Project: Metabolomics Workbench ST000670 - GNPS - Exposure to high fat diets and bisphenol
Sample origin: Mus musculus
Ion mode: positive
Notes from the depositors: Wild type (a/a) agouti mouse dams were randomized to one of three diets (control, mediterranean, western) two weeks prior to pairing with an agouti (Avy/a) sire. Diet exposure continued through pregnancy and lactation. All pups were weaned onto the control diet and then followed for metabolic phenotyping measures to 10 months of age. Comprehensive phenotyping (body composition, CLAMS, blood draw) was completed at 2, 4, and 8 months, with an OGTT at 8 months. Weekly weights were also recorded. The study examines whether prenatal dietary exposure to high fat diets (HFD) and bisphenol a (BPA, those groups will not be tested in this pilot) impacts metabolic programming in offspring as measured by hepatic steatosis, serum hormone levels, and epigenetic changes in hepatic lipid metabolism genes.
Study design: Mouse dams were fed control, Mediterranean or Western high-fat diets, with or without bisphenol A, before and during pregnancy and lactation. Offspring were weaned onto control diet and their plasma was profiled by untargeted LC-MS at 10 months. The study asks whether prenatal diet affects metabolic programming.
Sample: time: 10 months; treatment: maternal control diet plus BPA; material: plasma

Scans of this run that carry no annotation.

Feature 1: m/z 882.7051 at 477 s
strong (>30%): 264.2691 604.6025 766.6549 824.6508
medium (5-30%): 184.0733 282.2790 464.3394 586.5933 588.6060 643.5954 784.5847 784.6677 882.7039
weak (<5%): 252.2689 574.5943

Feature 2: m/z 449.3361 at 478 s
strong (>30%): 59.0624 413.2658
medium (5-30%): 301.1365 449.3371

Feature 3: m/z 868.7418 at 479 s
strong (>30%): 839.6317
medium (5-30%): 184.0725 780.5586 810.5946
weak (<5%): 656.5656

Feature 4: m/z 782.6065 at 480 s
strong (>30%): 577.5181 641.5858
medium (5-30%): 184.0729 313.2731 339.2896 612.5550

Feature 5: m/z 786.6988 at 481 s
strong (>30%): 184.0732 641.5846 782.5859
medium (5-30%): 606.6089 768.6628

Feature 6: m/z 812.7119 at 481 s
strong (>30%): 184.0728 790.6303
medium (5-30%): 629.5484 753.5369 794.6774
weak (<5%): 632.6237

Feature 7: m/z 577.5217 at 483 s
strong (>30%): 577.5190
medium (5-30%): 369.3475 478.3837
weak (<5%): 149.1290 247.2318 265.1993

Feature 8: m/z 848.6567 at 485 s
strong (>30%): 846.6307 848.6486
medium (5-30%): 184.0731 666.6340 684.6478 787.5566 788.6110 790.6308 824.6626 827.6883
weak (<5%): 648.6279 663.5648 685.6561 686.6591 765.5973 816.6630 824.6215

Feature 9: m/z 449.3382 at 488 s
strong (>30%): 59.0622 149.0230 279.1602 391.2852 436.3431 449.3409
medium (5-30%): 167.0351 191.0667
weak (<5%): 209.0818 390.0402

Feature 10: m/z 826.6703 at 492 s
strong (>30%): 184.0727 762.5995 826.6682
weak (<5%): 579.5350 704.6706

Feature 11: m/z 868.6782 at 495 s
strong (>30%): 852.6824 868.6791
medium (5-30%): 184.0730 820.6658 830.6671
weak (<5%): 810.6012 830.5713 830.6135

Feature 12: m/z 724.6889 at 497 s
strong (>30%): 662.6078 669.5430 719.5616 724.6895
medium (5-30%): 59.0622 369.3573 622.6064 640.6210 664.4446 666.6631 669.5922 698.6774 719.5100 719.6126
weak (<5%): 282.2790 351.2125 356.2255 369.3355 640.6545 648.6101 669.6638 719.6619

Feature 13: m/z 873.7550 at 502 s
strong (>30%): 760.5943 815.7017
medium (5-30%): 184.0731 619.6037 786.6028 873.7575

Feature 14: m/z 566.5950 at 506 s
strong (>30%): 59.0625 254.2823 272.3134 515.4119 515.4720 549.5601 566.5876
medium (5-30%): 57.0712 59.0735 264.2836 329.2104 515.4270

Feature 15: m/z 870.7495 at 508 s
strong (>30%): 834.6802
medium (5-30%): 870.7490

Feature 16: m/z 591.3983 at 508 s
strong (>30%): 413.2694 429.3729 591.3961
medium (5-30%): 165.0908 191.1043 429.2404 429.2788 429.3373
weak (<5%): 205.1259 347.1718 359.3098 401.3436

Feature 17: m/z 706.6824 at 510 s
strong (>30%): 680.6622 706.6810
medium (5-30%): 59.0622 630.6157
weak (<5%): 264.2697 604.6041 607.3860 663.4567

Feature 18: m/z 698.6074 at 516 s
strong (>30%): 369.3506 671.5582 671.6156 698.6022
medium (5-30%): 295.2277 687.5249 687.5760
weak (<5%): 161.1315

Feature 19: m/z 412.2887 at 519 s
strong (>30%): 149.0226 383.3295 393.2943
medium (5-30%): 59.0515 87.0437 135.1151 150.0230 151.0252 168.0388 310.1664 412.2845

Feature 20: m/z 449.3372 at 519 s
strong (>30%): 59.0619 413.2666 429.3732
medium (5-30%): 165.0905 301.1461 429.2211 429.2477

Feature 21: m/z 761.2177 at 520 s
strong (>30%): 184.0726 703.5645 761.2230
medium (5-30%): 185.0760 335.2231

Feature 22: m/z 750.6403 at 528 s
strong (>30%): 737.6194 750.6379
medium (5-30%): 369.3510
weak (<5%): 709.3652 723.5338

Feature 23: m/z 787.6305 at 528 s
strong (>30%): 184.0726 750.6382
medium (5-30%): 185.0760 369.3504 737.6177 750.5560
weak (<5%): 709.3668

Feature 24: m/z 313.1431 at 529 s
strong (>30%): 91.0542 149.0208
medium (5-30%): 121.0295 149.0312 205.0852 228.9796

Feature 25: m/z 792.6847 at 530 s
strong (>30%): 727.5641 763.6309 792.6824
medium (5-30%): 88.1131 184.0733 310.3117

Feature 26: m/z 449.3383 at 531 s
strong (>30%): 59.0624 383.3293
medium (5-30%): 449.3373

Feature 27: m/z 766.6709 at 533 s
strong (>30%): 761.5901 766.6678
medium (5-30%): 88.1128 184.0733 725.5499

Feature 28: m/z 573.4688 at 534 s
strong (>30%): 59.0622 573.4694
medium (5-30%): 460.3071
weak (<5%): 471.1517 538.3448

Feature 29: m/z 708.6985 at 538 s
strong (>30%): 672.6263 708.6976
medium (5-30%): 59.0622

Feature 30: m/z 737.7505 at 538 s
strong (>30%): 708.6974 737.7488
medium (5-30%): 88.1127 264.2685 632.6333 650.6436 672.6254
weak (<5%): 383.3645 384.3709 720.5192

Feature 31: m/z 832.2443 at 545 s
strong (>30%): 782.5674 806.5638 832.2397
medium (5-30%): 184.0723 299.0606 355.0682 649.5175 758.5683 773.5064 806.6810
weak (<5%): 239.0938 503.1102

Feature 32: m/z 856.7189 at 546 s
strong (>30%): 846.6945 856.7163
medium (5-30%): 184.0725
weak (<5%): 759.5736 834.6059

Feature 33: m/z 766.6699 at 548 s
strong (>30%): 369.3525 696.5865 696.6883 766.6696
medium (5-30%): 88.1129 184.0729 293.2101 581.5380 625.5182 657.5812 678.6751
weak (<5%): 275.1975 310.3102 311.2219 370.3652 660.6648 696.4821 707.5313

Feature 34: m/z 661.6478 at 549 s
strong (>30%): 626.6121
medium (5-30%): 346.3382 360.3521 661.6526

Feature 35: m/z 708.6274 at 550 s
strong (>30%): 369.3516 626.6144 661.5490 708.6211
medium (5-30%): 305.2502 346.3351 360.3519 381.3483 387.3632 551.3301 607.3864 661.6619 661.6870 663.4568 667.2371 673.5980 691.6190
weak (<5%): 370.3575 593.5165 661.4330 661.4832 661.5939

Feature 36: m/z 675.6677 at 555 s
strong (>30%): 360.3523 640.6274
medium (5-30%): 642.2812 658.6405 675.6652

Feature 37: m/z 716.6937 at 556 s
strong (>30%): 703.6982 716.6937
medium (5-30%): 59.0628 680.6238 703.5720

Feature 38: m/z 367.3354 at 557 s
strong (>30%): 367.3337
medium (5-30%): 133.1005 145.0984 147.1189 151.1496 157.0986 159.1173 199.1500 213.1639
weak (<5%): 81.0740 84.0827 127.0851 131.0829 147.1137 157.1033 173.1315

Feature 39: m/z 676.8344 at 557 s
strong (>30%): 360.3520 361.3557 641.6303
medium (5-30%): 640.6290 642.6932 643.2844 643.4816 643.6723 659.6436
weak (<5%): 643.0750 643.1144

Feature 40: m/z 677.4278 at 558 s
strong (>30%): 642.6357
medium (5-30%): 360.3531 361.3563 362.3590 641.6333

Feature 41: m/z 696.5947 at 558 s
strong (>30%): 369.3513 642.6349 696.5940
medium (5-30%): 360.3507 361.3553 362.3580 641.6285

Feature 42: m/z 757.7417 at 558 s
strong (>30%): 355.2525 373.2640 696.5869 697.5909 711.5727 757.7432
medium (5-30%): 100.1120 184.0717 337.2451 338.2486 343.2252 356.2537 369.3521 374.2695 397.2951 415.3035 416.3170 642.6229 671.5844 711.7117
weak (<5%): 370.3572 714.5973

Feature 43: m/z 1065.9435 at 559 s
strong (>30%): 391.2838 640.6259 855.7427 890.7792
medium (5-30%): 149.0226 167.0335 279.1585 573.4822 575.5032 577.5162 599.5050 601.5198 675.6663 886.7438 1048.8727 1065.9387
weak (<5%): 360.3523 603.5350 869.7205

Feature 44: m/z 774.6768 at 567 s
strong (>30%): 758.5679 760.5820 774.6732
medium (5-30%): 88.1122 184.0728

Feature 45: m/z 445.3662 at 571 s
strong (>30%): 149.0235 150.0249 383.3311
medium (5-30%): 139.0759 151.0297 167.0395 167.1006 231.1376 279.0923 289.2912 307.3056 328.9670 393.2316 393.3072 445.3616
weak (<5%): 204.1320 365.3197

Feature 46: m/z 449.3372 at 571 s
strong (>30%): 59.0620 383.3338 445.3665 449.3392
medium (5-30%): 139.0778 149.0238 307.2996 307.3217 393.2974 417.3799 428.3791
weak (<5%): 385.3552

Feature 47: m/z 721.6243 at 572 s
strong (>30%): 685.5510 721.6257
medium (5-30%): 59.0630 317.2087 369.3513 708.6277
weak (<5%): 295.2259 580.5418 663.4509 663.5696 685.6009 708.5242

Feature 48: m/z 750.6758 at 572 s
strong (>30%): 721.6252 750.6754
medium (5-30%): 88.1128 369.3529 663.5737 685.5572 708.6326 721.4883

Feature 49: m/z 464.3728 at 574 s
strong (>30%): 429.3717
medium (5-30%): 74.0967 165.0888 205.1235 369.3520 369.3672 429.2460

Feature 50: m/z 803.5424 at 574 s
strong (>30%): 413.2679 795.6296 803.5427
medium (5-30%): 184.0697 197.0802 439.3863 495.4409 551.5009 579.5375 694.5403 712.5715 712.6470 795.6834
weak (<5%): 197.0923 505.4217 600.5062 712.5120

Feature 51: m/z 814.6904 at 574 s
strong (>30%): 812.6143 814.6920
medium (5-30%): 184.0734 197.0809 413.2639 547.4760 795.6340
weak (<5%): 493.4277 517.4249 573.4865 599.5020 797.6585

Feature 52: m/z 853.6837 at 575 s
strong (>30%): 817.6080 832.5858 838.6299 838.6895 853.6884
medium (5-30%): 59.0617 184.0718 547.4688 547.4930 573.4869 601.5238 649.5078 761.5103 773.5306 814.6264 814.7018 817.6599 821.6715 832.6503 832.7104 838.5656
weak (<5%): 838.7570

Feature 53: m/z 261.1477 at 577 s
strong (>30%): 98.9746 134.9957 140.0022 158.0105 159.0160 159.0498 177.0066 178.0548 195.0156 196.0569 242.9686
medium (5-30%): 98.9902 141.0052 153.0061 158.9922 176.0184 177.0235 177.0564 195.0541 195.9312 196.0191 220.0536

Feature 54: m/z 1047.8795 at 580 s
strong (>30%): 1047.8856
medium (5-30%): 184.0727 864.7047 878.7208 1029.8916
weak (<5%): 557.4590 573.4921 599.5096 605.5167 623.4995 767.6424 790.6909 843.7877 847.6827 864.7822 878.6525 878.7955 878.8292

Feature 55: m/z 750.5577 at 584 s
strong (>30%): 492.4052 750.5607
medium (5-30%): 88.1118 251.0459 307.1117 325.2181 360.1828 363.1656 475.2971 492.4319
weak (<5%): 59.0624 269.1584 370.3449 370.3567 492.1652 492.2153

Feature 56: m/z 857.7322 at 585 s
strong (>30%): 821.6632 845.6640 857.7308
medium (5-30%): 59.0621 758.5686 845.7374

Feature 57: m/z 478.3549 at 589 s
strong (>30%): 88.1128 429.3735
medium (5-30%): 165.0914

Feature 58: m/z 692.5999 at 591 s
strong (>30%): 675.5822 692.6068
medium (5-30%): 88.1212 135.0762 149.1335 151.0732 161.0959 191.1088 191.1793 205.1247 219.1380 247.2430 415.3141 455.3447 469.3645 483.3879

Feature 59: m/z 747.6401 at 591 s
strong (>30%): 467.4080 495.4396 523.4717 740.6736 747.6419
medium (5-30%): 59.0625 184.0766 350.3403 369.3553 439.3761 439.3960 551.5012 593.4993 675.5844 692.5479 692.5864 692.5982 740.3812 740.4677 740.5534 740.6149 740.7499

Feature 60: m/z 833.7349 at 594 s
strong (>30%): 521.4543 547.4719 573.4850 818.7231 830.7236 833.7388
medium (5-30%): 59.0627 184.0717 519.4420 531.4380 533.4531 535.4780 545.4531 557.4518 559.4713 575.5060 585.4948 601.5228 647.5067 774.5104 813.7012 830.5903
